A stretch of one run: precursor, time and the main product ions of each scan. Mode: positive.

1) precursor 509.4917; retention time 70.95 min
"99.0601","210"
"113.0552","155"
"123.1052","119"
"127.0508","217"
"137.1533","94"
"141.0483","336"
"151.1405","76"
"155.1081","343"
"165.1995","66"
"169.1419","249"
"183.1394","162"
"211.1632","263"
"225.2000","421"
"229.2815","91"
"263.3166","371"
"269.2587","374"
"281.2533","999"
"449.3335","81"
"451.0810","285"
"490.5020","98"
"491.4336","392"
"492.4577","123"

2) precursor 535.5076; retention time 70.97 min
"121.0837","128"
"123.0344","147"
"135.0129","179"
"137.1198","149"
"141.0690","97"
"149.0316","122"
"155.1076","112"
"163.1401","111"
"177.1842","114"
"191.2106","137"
"219.2594","100"
"225.2347","225"
"237.2426","173"
"279.3207","90"
"281.2485","370"
"289.3085","294"
"295.3447","183"
"307.3439","552"
"313.3638","95"
"461.5506","182"
"481.5298","999"
"517.5829","339"

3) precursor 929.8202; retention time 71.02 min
"577.5229","50"
"578.5768","169"
"579.5944","251"
"580.5965","152"
"581.6685","43"
"601.5687","157"
"602.5439","54"
"606.5979","45"
"627.5936","68"
"628.6284","146"
"629.6191","158"
"630.6294","137"
"645.5295","207"
"646.5587","65"
"654.6194","114"
"655.6223","199"
"656.6227","183"
"673.5873","177"
"674.5836","53"
"894.8399","69"
"911.8436","275"
"912.8612","999"

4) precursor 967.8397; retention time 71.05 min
"593.6274","91"
"617.5092","65"
"618.6663","260"
"619.6121","240"
"620.6787","248"
"621.6793","174"
"622.5793","63"
"637.6954","67"
"638.6475","67"
"645.6719","67"
"654.7319","76"
"666.7288","91"
"667.6884","99"
"685.4482","192"
"711.6021","108"
"882.8365","256"
"907.8164","76"
"931.8479","124"
"932.8862","78"
"949.0121","208"
"949.9220","999"
"950.8624","400"

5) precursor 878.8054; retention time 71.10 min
"550.6422","24"
"551.5997","20"
"576.7930","19"
"577.6601","323"
"578.6506","999"
"579.6371","977"
"580.5804","16"
"603.6710","122"
"604.6562","388"
"605.6694","439"
"606.6572","15"
"607.7034","21"
"632.7366","12"
"633.7145","13"
"860.9080","28"
"861.8828","233"

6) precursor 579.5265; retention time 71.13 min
"121.1109","52"
"123.1123","92"
"135.0840","129"
"137.1104","108"
"149.1331","103"
"151.1174","99"
"163.1552","61"
"165.1531","96"
"221.2417","61"
"222.2354","52"
"239.2642","588"
"240.2495","392"
"247.2772","231"
"248.2780","249"
"265.2886","999"
"266.2818","971"
"267.2744","182"
"313.3331","151"
"314.3264","185"
"321.3225","144"
"322.3625","203"
"504.5962","182"

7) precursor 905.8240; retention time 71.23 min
"576.6943","11"
"577.6045","29"
"578.6710","23"
"579.7396","18"
"601.7339","42"
"602.9259","13"
"603.6569","120"
"604.6694","577"
"605.6443","999"
"606.6222","664"
"607.5782","14"
"621.6004","53"
"631.6882","12"
"632.6805","16"
"633.7766","14"
"634.7636","13"
"649.5956","63"
"870.9603","16"
"887.9601","54"
"888.9117","254"

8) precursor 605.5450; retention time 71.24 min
"135.0224","121"
"137.0360","42"
"149.0512","94"
"150.0926","38"
"151.0690","60"
"163.1011","55"
"165.0741","59"
"247.2049","231"
"248.2100","178"
"265.2410","999"
"266.2351","715"
"267.2868","159"
"293.2664","55"
"321.2834","193"
"322.3026","165"
"323.3150","46"
"339.3098","108"
"340.2888","151"
"341.3356","49"
"530.5563","213"
"531.5713","74"
"548.6108","40"

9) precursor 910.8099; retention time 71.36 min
"313.2439","74"
"563.5604","139"
"564.5873","376"
"565.5799","347"
"579.5801","108"
"580.5938","68"
"599.6941","65"
"600.5909","62"
"604.7010","83"
"605.6464","135"
"624.5696","111"
"625.5479","427"
"626.5836","892"
"627.5844","999"
"628.6196","258"
"629.5740","100"
"652.5914","111"
"653.5825","242"
"654.6116","108"
"891.9332","77"
"892.9702","119"
"893.8428","326"

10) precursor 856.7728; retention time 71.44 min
"124.9995","29"
"184.0731","999"
"185.0767","109"
"578.5233","15"
"600.5070","15"

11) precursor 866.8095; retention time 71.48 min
"311.2490","73"
"537.6071","141"
"538.6155","141"
"551.7306","92"
"552.5931","243"
"553.6103","249"
"563.5514","74"
"564.6177","235"
"565.6182","452"
"566.6238","611"
"567.6286","641"
"577.6162","182"
"578.6410","540"
"579.6284","627"
"580.6458","110"
"581.6558","97"
"591.6567","225"
"592.6404","837"
"593.6299","999"
"606.6316","83"
"607.6631","108"
"849.8699","202"

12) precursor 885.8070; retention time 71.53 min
"289.2819","28"
"313.3810","30"
"527.5944","24"
"536.6954","39"
"537.6369","275"
"538.6273","445"
"539.6290","23"
"563.6447","19"
"564.6933","33"
"579.6625","65"
"601.6441","149"
"603.6691","58"
"611.6321","104"
"612.6583","243"
"625.6642","40"
"626.6499","96"
"627.6412","43"
"628.6512","59"
"629.6818","121"
"867.1771","20"
"868.0954","204"
"868.9303","999"

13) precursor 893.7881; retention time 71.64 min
"313.2328","183"
"369.3252","46"
"563.5906","999"
"578.6101","59"
"579.5934","83"
"580.5671","50"
"591.5935","96"
"592.5975","180"
"593.5966","231"
"594.5780","113"
"605.6168","75"
"606.6484","62"
"607.6404","52"
"611.5898","462"
"618.6506","40"
"619.6229","81"
"620.6100","56"
"637.5521","81"
"651.5947","250"
"653.6208","148"
"875.8000","105"
"876.8264","71"

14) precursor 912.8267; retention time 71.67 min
"314.3054","19"
"315.2518","62"
"371.2988","33"
"563.6201","132"
"564.6160","332"
"565.6119","283"
"579.6150","103"
"580.5728","50"
"611.6667","28"
"612.6918","126"
"613.5983","127"
"627.5932","86"
"628.5913","58"
"639.6325","21"
"652.6133","40"
"653.6089","60"
"654.6788","17"
"655.6288","78"
"656.6844","42"
"893.9099","71"
"895.0568","136"
"895.8676","999"

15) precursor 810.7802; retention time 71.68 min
"91.9720","31"
"155.1621","34"
"184.0732","999"
"379.2125","33"
"523.4688","48"
"537.4863","162"
"551.4968","109"
"565.5176","65"
"698.6786","34"

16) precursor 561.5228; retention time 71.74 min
"121.0701","106"
"123.0844","117"
"135.0195","136"
"137.0631","106"
"149.1108","115"
"151.0871","78"
"163.0488","137"
"165.1395","87"
"177.1372","146"
"179.1271","74"
"191.1527","109"
"205.1471","74"
"219.1839","108"
"233.2310","55"
"237.2043","61"
"279.2899","64"
"281.3395","60"
"289.2559","389"
"295.3165","107"
"305.2966","136"
"307.2882","999"
"543.5971","204"

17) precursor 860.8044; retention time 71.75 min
"93.1193","44"
"143.8176","40"
"179.9310","42"
"184.0732","999"
"185.0766","149"
"186.0775","51"
"457.3536","51"
"540.8043","50"
"684.0854","59"
"847.1784","45"

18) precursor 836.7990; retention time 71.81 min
"98.8820","47"
"104.0254","59"
"184.0732","999"
"188.0955","51"
"239.2354","64"
"281.1115","71"
"338.2837","56"
"386.4234","48"
"469.7555","58"
"537.4853","227"
"551.5027","131"
"563.5029","291"
"577.5144","144"
"600.8286","58"
"625.3898","65"
"747.8547","62"

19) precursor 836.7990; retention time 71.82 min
"184.0394","55"
"423.4608","72"
"507.5842","55"
"523.5759","82"
"535.6288","48"
"536.8367","79"
"537.5375","408"
"538.5395","153"
"539.7007","114"
"549.4902","182"
"551.5563","296"
"562.6017","162"
"563.5375","999"
"564.6402","190"
"565.5809","275"
"577.6234","319"
"591.5941","170"
"651.6946","59"
"801.7900","45"
"818.2755","68"
"819.0111","121"
"819.8886","243"

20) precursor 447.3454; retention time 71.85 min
"85.0612","227"
"99.0426","202"
"141.0699","911"
"149.0238","81"
"166.9888","15"
"286.6858","12"
"288.0248","56"
"289.1234","999"
"307.1579","360"
"411.4271","10"
"429.4824","53"
"430.4041","14"
"431.1582","25"

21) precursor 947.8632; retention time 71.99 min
"577.6501","174"
"579.5964","156"
"603.6552","592"
"605.6038","999"
"607.6662","110"
"615.6580","147"
"616.6063","126"
"617.6892","279"
"618.5827","268"
"631.5699","107"
"648.7732","228"
"649.7155","157"
"663.6775","364"
"664.7552","145"
"665.6345","262"
"677.6827","101"
"678.5115","102"
"887.9120","344"
"892.0244","100"
"928.8644","168"
"929.9843","401"
"930.9910","231"

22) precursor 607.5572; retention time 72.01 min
"135.0036","119"
"137.0137","115"
"149.0288","98"
"151.0913","102"
"239.1978","94"
"247.1880","211"
"248.2130","220"
"249.2240","135"
"265.2252","973"
"266.2275","999"
"267.2199","587"
"268.2134","287"
"293.2680","141"
"294.2609","179"
"300.3367","179"
"321.2709","144"
"322.2823","179"
"341.3250","134"
"342.3447","142"
"356.4220","217"
"532.5939","182"
"590.7629","131"

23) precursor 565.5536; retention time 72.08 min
"113.1028","201"
"123.0626","154"
"127.0193","282"
"136.9796","184"
"141.1051","301"
"155.0302","363"
"169.0644","259"
"183.1670","231"
"197.1480","173"
"225.1841","303"
"239.1474","393"
"253.2353","434"
"263.2543","263"
"267.2553","214"
"281.3011","999"
"291.3457","310"
"297.3439","439"
"308.3428","184"
"309.2754","957"
"325.3050","289"
"547.5833","301"
"548.5065","237"

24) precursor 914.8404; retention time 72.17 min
"351.2632","38"
"563.5908","72"
"564.6437","177"
"565.6478","217"
"566.6439","119"
"567.6392","120"
"587.6967","93"
"613.6743","46"
"614.6432","66"
"615.6342","87"
"629.6183","94"
"630.6526","92"
"631.6190","127"
"640.7002","44"
"641.6700","86"
"654.6843","35"
"655.6322","53"
"657.7198","58"
"659.6345","92"
"895.9572","70"
"897.0505","169"
"897.9048","999"

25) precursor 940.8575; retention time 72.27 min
"315.2842","81"
"371.3835","32"
"579.5517","33"
"591.7128","102"
"592.6699","326"
"593.6641","300"
"607.6716","89"
"608.6624","51"
"612.6384","30"
"613.6806","40"
"627.6517","32"
"639.7139","51"
"640.7112","97"
"641.6793","103"
"652.6421","27"
"653.6489","44"
"655.6711","192"
"656.7138","95"
"683.6984","36"
"921.9764","105"
"923.1356","161"
"923.9500","999"

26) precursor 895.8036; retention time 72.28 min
"295.2817","35"
"313.2849","170"
"369.3502","47"
"563.6635","38"
"565.6439","999"
"566.3805","43"
"580.6351","43"
"592.6870","88"
"593.6722","124"
"594.6583","110"
"595.6688","66"
"606.6729","48"
"607.6770","64"
"608.7094","40"
"611.6621","265"
"621.6758","48"
"625.6014","92"
"627.6440","68"
"639.6873","280"
"653.6535","125"
"655.6714","103"
"877.9203","86"

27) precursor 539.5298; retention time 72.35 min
"113.0474","25"
"122.9880","21"
"127.0996","26"
"142.1343","30"
"155.1280","54"
"156.1700","46"
"169.1599","33"
"170.1603","26"
"226.2407","54"
"227.2339","20"
"239.2000","26"
"240.2278","38"
"263.2799","26"
"265.2976","49"
"281.2276","134"
"282.2116","196"
"283.2689","78"
"298.3498","52"
"300.3002","896"
"301.3039","999"
"366.4432","20"
"493.5789","24"

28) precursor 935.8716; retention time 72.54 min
"551.6919","86"
"577.6652","86"
"578.6372","259"
"579.6295","352"
"580.6904","143"
"604.6917","183"
"605.7222","511"
"606.7127","558"
"607.7000","657"
"608.6887","294"
"631.6910","64"
"632.6921","306"
"633.7059","711"
"634.7010","983"
"635.7168","999"
"636.7167","612"
"660.7759","206"
"661.7617","369"
"662.7480","258"
"663.8646","60"
"917.9647","286"
"918.9265","318"

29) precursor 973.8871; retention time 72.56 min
"311.2752","424"
"363.3391","138"
"551.5334","216"
"563.5276","149"
"592.7112","206"
"624.6667","154"
"633.8364","144"
"635.6661","173"
"643.6826","138"
"644.7531","171"
"645.7393","999"
"649.7144","130"
"674.6500","255"
"685.8713","198"
"686.7429","156"
"691.6029","510"
"703.7314","135"
"717.7411","175"
"731.7532","120"
"938.9365","134"
"955.9190","643"
"956.9363","910"

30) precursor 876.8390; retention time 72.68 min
"537.5358","12"
"549.5557","26"
"551.5800","13"
"563.5833","49"
"575.5283","62"
"577.5458","999"
"578.4282","15"
"579.5075","31"
"589.5382","20"
"591.6241","48"
"603.5679","470"
"605.6081","59"
"617.6938","11"
"631.5810","17"
"858.9652","19"
"859.8287","173"

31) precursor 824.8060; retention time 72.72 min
"95.0852","155"
"105.8715","54"
"184.0732","999"
"259.7811","54"
"494.6979","68"
"541.1305","59"
"551.5032","177"
"579.5325","65"
"585.6078","60"
"588.6539","64"
"751.0507","62"

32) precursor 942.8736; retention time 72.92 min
"589.6378","25"
"593.6577","104"
"594.6467","282"
"595.6479","285"
"612.6360","15"
"613.5673","25"
"620.6770","23"
"621.7193","18"
"626.6085","15"
"627.5533","21"
"639.6751","16"
"640.6351","77"
"641.6120","75"
"643.6408","31"
"654.6198","23"
"655.6710","27"
"657.6382","22"
"668.6960","56"
"669.6564","61"
"923.9955","19"
"925.8294","999"
"926.4402","22"

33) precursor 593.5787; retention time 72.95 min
"127.1717","155"
"135.0722","219"
"137.0349","128"
"141.0301","274"
"155.1099","328"
"164.1188","131"
"169.1632","288"
"184.2099","136"
"197.1946","237"
"211.2506","129"
"253.2514","280"
"281.3416","236"
"289.2814","204"
"292.3631","154"
"308.3618","455"
"309.3722","999"
"310.3732","427"
"324.3627","200"
"325.3662","338"
"336.3555","300"
"337.3767","286"
"575.6352","176"

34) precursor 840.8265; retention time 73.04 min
"184.1255","146"
"433.6641","73"
"474.5189","66"
"537.7523","145"
"539.7207","72"
"552.6424","137"
"553.5507","132"
"563.7985","92"
"565.7595","105"
"566.6811","426"
"567.7494","408"
"594.5963","183"
"595.7700","147"
"699.3083","79"
"728.8464","71"
"779.9238","69"
"781.8486","144"
"782.5588","92"
"793.9613","86"
"822.1652","353"
"822.9448","999"
"823.7507","273"

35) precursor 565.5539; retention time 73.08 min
"113.0833","199"
"123.0491","97"
"127.0451","287"
"141.1131","252"
"151.1058","80"
"155.1112","412"
"169.1687","284"
"183.1231","298"
"193.1852","91"
"197.1012","126"
"221.2140","79"
"225.1989","204"
"253.2930","387"
"263.2683","88"
"267.1465","110"
"281.2327","437"
"291.3509","376"
"297.2432","542"
"309.2883","999"
"325.3460","134"
"547.5007","95"
"548.6804","78"

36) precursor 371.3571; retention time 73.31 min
"135.0122","405"
"136.0457","407"
"147.0416","397"
"148.0453","360"
"161.0616","410"
"162.0853","552"
"176.0877","366"
"190.1342","401"
"204.1795","404"
"216.1669","364"
"234.2345","644"
"235.1938","561"
"243.1966","361"
"244.1980","823"
"245.1752","757"
"258.2252","427"
"259.2147","617"
"260.2031","513"
"261.2244","556"
"288.2491","511"
"289.2486","646"
"355.0769","999"

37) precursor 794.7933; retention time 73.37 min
"184.0697","15"
"297.3226","15"
"311.3753","16"
"325.3525","160"
"339.3755","107"
"353.3983","659"
"367.3990","201"
"381.4246","619"
"395.4489","249"
"409.4833","491"
"423.4877","581"
"437.5059","327"
"451.5200","987"
"465.5419","345"
"479.5349","999"
"493.5634","162"
"507.5995","248"
"521.6108","30"
"523.6664","13"
"535.5981","33"
"653.6239","14"
"777.0616","19"

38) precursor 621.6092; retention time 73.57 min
"141.0504","194"
"155.1030","165"
"169.1216","238"
"183.1218","174"
"197.1773","262"
"225.2596","180"
"253.2987","198"
"281.2999","216"
"282.2719","197"
"297.2107","182"
"309.3215","205"
"338.4139","170"
"345.3210","225"
"346.3511","615"
"347.3052","177"
"363.4155","639"
"364.3598","999"
"365.3587","350"
"374.3796","273"
"391.4392","290"
"392.3958","491"
"603.6224","196"

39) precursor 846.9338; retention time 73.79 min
"282.3157","13"
"294.3153","11"
"296.3313","89"
"297.3347","14"
"352.3939","49"
"353.3975","10"
"520.5815","18"
"534.5972","263"
"535.6005","84"
"538.5917","24"
"562.6284","36"
"563.6322","12"
"576.6442","40"
"577.6476","14"
"590.6595","479"
"591.6630","171"
"594.6541","46"
"595.6583","15"
"618.6913","18"
"828.9262","199"
"829.9296","113"
"846.9355","999"

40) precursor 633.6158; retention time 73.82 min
"149.1203","67"
"193.2285","55"
"205.1772","59"
"219.2315","81"
"233.2309","56"
"247.2433","81"
"251.2937","60"
"261.2944","85"
"265.2316","80"
"295.3096","55"
"321.3831","121"
"331.3857","60"
"349.4298","110"
"351.3961","72"
"359.4088","495"
"363.4466","75"
"373.4089","85"
"377.4123","999"
"387.4146","81"
"573.6293","58"
"615.6882","317"
"616.6773","63"

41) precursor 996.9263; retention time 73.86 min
"479.5554","60"
"507.5818","61"
"583.6887","36"
"613.6209","58"
"627.7935","53"
"647.7238","369"
"649.7575","172"
"650.8094","217"
"651.8570","254"
"667.7780","41"
"675.7479","43"
"695.7574","46"
"697.8196","37"
"712.6607","52"
"723.6956","228"
"738.7775","36"
"739.9985","39"
"912.0807","73"
"939.1129","53"
"978.5811","138"
"979.3230","293"
"980.0816","999"

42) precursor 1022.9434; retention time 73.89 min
"601.7712","12"
"611.6677","46"
"639.6281","52"
"647.7316","19"
"653.7493","47"
"673.7663","32"
"675.6843","541"
"676.7368","55"
"677.7224","60"
"695.8339","34"
"721.7988","114"
"722.7518","12"
"723.7446","54"
"735.8063","40"
"738.6998","14"
"749.8309","40"
"765.8300","13"
"962.6423","12"
"965.1929","14"
"1004.0640","22"
"1005.8787","999"
"1006.7029","15"

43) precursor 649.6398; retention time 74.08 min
"155.1394","83"
"165.1912","75"
"169.1511","78"
"183.2303","79"
"197.2531","62"
"219.1213","62"
"225.2177","72"
"248.2617","85"
"253.3129","67"
"290.2917","74"
"297.2780","115"
"337.3603","67"
"364.4443","73"
"365.4428","121"
"373.4554","277"
"374.4286","601"
"375.4459","400"
"391.4339","408"
"392.4575","999"
"393.4358","711"
"593.4148","95"
"631.6995","164"

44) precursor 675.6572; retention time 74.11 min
"149.0499","84"
"155.1846","69"
"163.1610","53"
"165.2011","81"
"169.1560","52"
"179.1366","76"
"191.2209","61"
"205.1459","55"
"219.1875","76"
"233.2751","75"
"247.2611","55"
"265.3126","93"
"289.3470","63"
"307.3388","595"
"322.3633","67"
"323.3449","98"
"374.4516","410"
"391.4714","999"
"393.4506","460"
"419.4930","290"
"657.6874","403"
"658.7095","70"

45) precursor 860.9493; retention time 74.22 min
"116.9066","10"
"124.8305","12"
"124.9995","60"
"169.1672","14"
"179.2177","11"
"184.0732","999"
"185.0770","189"
"186.0776","71"
"244.2464","14"
"370.3557","14"
"370.7274","12"
"395.0396","11"
"485.0937","11"
"513.0152","12"
"548.6091","20"
"562.9582","15"
"661.8068","14"
"789.2937","14"
"860.9537","106"

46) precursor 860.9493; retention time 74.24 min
"183.1769","15"
"184.0402","109"
"185.0566","35"
"195.1153","20"
"197.1518","30"
"211.1828","25"
"267.2893","16"
"323.3726","12"
"370.4491","54"
"575.7158","28"
"589.6153","21"
"604.5020","13"
"754.2136","12"
"801.0623","26"
"801.9130","14"
"802.8060","16"
"824.9532","27"
"825.9370","21"
"829.0719","14"
"841.6837","28"
"842.9377","211"
"844.0071","999"

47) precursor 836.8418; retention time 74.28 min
"125.0000","57"
"184.0732","999"
"275.7450","40"
"390.4388","37"
"474.4496","42"
"541.5555","40"
"550.6519","41"
"557.1988","43"
"563.4985","95"
"581.1155","44"

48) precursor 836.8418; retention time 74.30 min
"184.0017","32"
"311.3513","32"
"339.3138","205"
"353.4000","108"
"367.3610","581"
"381.3354","93"
"395.4819","404"
"423.4304","527"
"451.5172","668"
"465.5463","57"
"479.5283","811"
"493.5894","176"
"507.5810","999"
"521.5947","139"
"535.5958","325"
"537.6112","26"
"549.6685","49"
"563.6874","104"
"565.5710","54"
"777.6718","42"
"819.0527","53"
"819.7755","27"

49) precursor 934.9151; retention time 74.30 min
"95.0849","260"
"131.1594","153"
"137.1338","151"
"184.0730","999"
"201.1271","391"
"294.2478","159"
"310.3788","145"
"363.9842","175"
"420.1122","183"
"455.8850","151"
"606.5677","292"
"634.5842","328"
"635.5914","270"
"636.6027","449"
"659.2325","183"
"662.6204","512"
"833.8735","182"
"844.2119","188"

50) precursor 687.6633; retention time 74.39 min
"207.1381","89"
"247.1866","64"
"265.2093","124"
"275.2309","86"
"293.3106","81"
"349.3471","258"
"356.0733","67"
"359.3178","55"
"377.3956","97"
"378.3876","119"
"387.3627","314"
"391.4738","312"
"405.4827","999"
"407.6625","70"
"431.6960","105"
"613.7756","154"
"614.8242","67"
"627.6183","224"
"631.5731","76"
"652.5714","73"
"669.6633","639"
"670.7181","146"

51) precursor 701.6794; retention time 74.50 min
"193.2071","65"
"205.2112","66"
"219.1870","59"
"247.2625","102"
"261.2574","99"
"275.2139","74"
"289.2348","87"
"293.2592","64"
"303.2919","51"
"307.2900","112"
"331.3945","64"
"335.3123","81"
"345.3832","58"
"349.2982","52"
"351.4013","67"
"363.4053","97"
"373.4132","527"
"391.4331","999"
"401.4679","330"
"419.4330","671"
"683.6897","185"
"684.7259","52"

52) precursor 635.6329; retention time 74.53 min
"169.1621","13"
"211.1893","16"
"239.1743","17"
"280.2781","11"
"328.3549","35"
"352.3944","132"
"380.4203","24"
"405.3888","11"
"411.4996","10"
"562.4190","11"
"575.5307","27"
"577.5995","12"
"589.7891","10"
"593.6750","11"
"599.6968","21"
"600.8116","24"
"617.6148","202"
"618.7739","999"
"619.7048","24"

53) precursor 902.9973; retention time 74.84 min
"590.7183","368"
"591.7064","128"
"603.6201","458"
"646.7451","176"
"647.7617","91"
"885.0391","884"
"885.9977","999"

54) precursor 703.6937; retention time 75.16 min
"169.1331","78"
"183.9724","999"
"197.1647","77"
"233.1655","74"
"247.2239","61"
"281.3079","59"
"289.2595","59"
"317.3753","82"
"339.3454","132"
"340.4008","147"
"349.3373","85"
"364.3763","591"
"365.2783","640"
"391.3985","506"
"393.3517","91"
"401.4825","181"
"419.4853","225"
"605.4641","70"
"643.4941","88"
"667.7502","77"
"685.6149","541"
"686.4930","132"

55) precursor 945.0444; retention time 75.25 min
"197.1784","33"
"295.2689","34"
"633.5538","30"
"645.9135","64"
"660.6905","29"
"673.7899","48"
"740.0266","31"
"772.8383","27"
"782.8022","77"
"783.6002","57"
"826.9435","29"
"857.7678","27"
"860.3918","28"
"881.4209","25"
"882.1910","30"
"884.7872","35"
"886.7032","36"
"901.5838","40"
"910.0511","41"
"926.2057","49"
"926.9910","201"
"927.9922","999"

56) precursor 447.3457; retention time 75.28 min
"83.1179","21"
"85.0526","241"
"99.0608","219"
"141.0730","820"
"148.9590","76"
"167.0112","19"
"289.1480","999"
"307.1879","338"
"429.4705","34"
"430.4744","12"
"431.1781","18"

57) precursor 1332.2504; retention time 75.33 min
"281.1359","84"
"393.2924","47"
"437.3954","43"
"557.5355","74"
"643.9943","43"
"694.0544","44"
"749.4554","75"
"804.8813","50"
"830.6840","63"
"1072.2965","54"
"1095.2471","55"
"1111.2644","62"
"1159.3517","65"
"1233.2494","58"
"1256.0775","45"
"1261.1307","72"
"1272.4053","47"
"1281.9843","71"
"1286.4730","53"
"1297.4750","53"
"1313.4404","250"
"1315.0813","999"

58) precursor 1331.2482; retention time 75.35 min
"369.4464","87"
"505.7485","78"
"543.6389","68"
"545.6384","76"
"557.6188","65"
"563.7537","64"
"587.6036","159"
"694.9206","69"
"695.7288","79"
"753.9379","102"
"815.8828","72"
"849.8572","61"
"891.9368","65"
"958.2792","102"
"1104.2461","87"
"1131.1143","106"
"1134.2311","68"
"1146.1775","80"
"1158.2806","87"
"1164.3021","67"
"1313.1707","224"
"1314.4333","999"

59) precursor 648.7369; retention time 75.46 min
"648.8959","999"

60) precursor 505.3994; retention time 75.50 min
"169.1195","44"
"290.2143","30"
"293.2418","36"
"295.2358","54"
"307.3036","49"
"355.3759","39"
"383.1308","30"
"403.2367","32"
"405.4506","66"
"409.2227","38"
"429.3077","102"
"441.3533","33"
"443.4949","69"
"445.3846","232"
"446.5048","32"
"447.2912","101"
"462.2001","31"
"469.5255","108"
"486.6640","74"
"487.5175","999"
"488.4936","85"
"497.0195","357"

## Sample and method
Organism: Homo sapiens
MS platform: LTQ Orbitrap Velos
Material: Calu-3 2B4 cells
Method: lipidomics, positive mode
Treatment: mock infection
Time: 3 hours
Dataset: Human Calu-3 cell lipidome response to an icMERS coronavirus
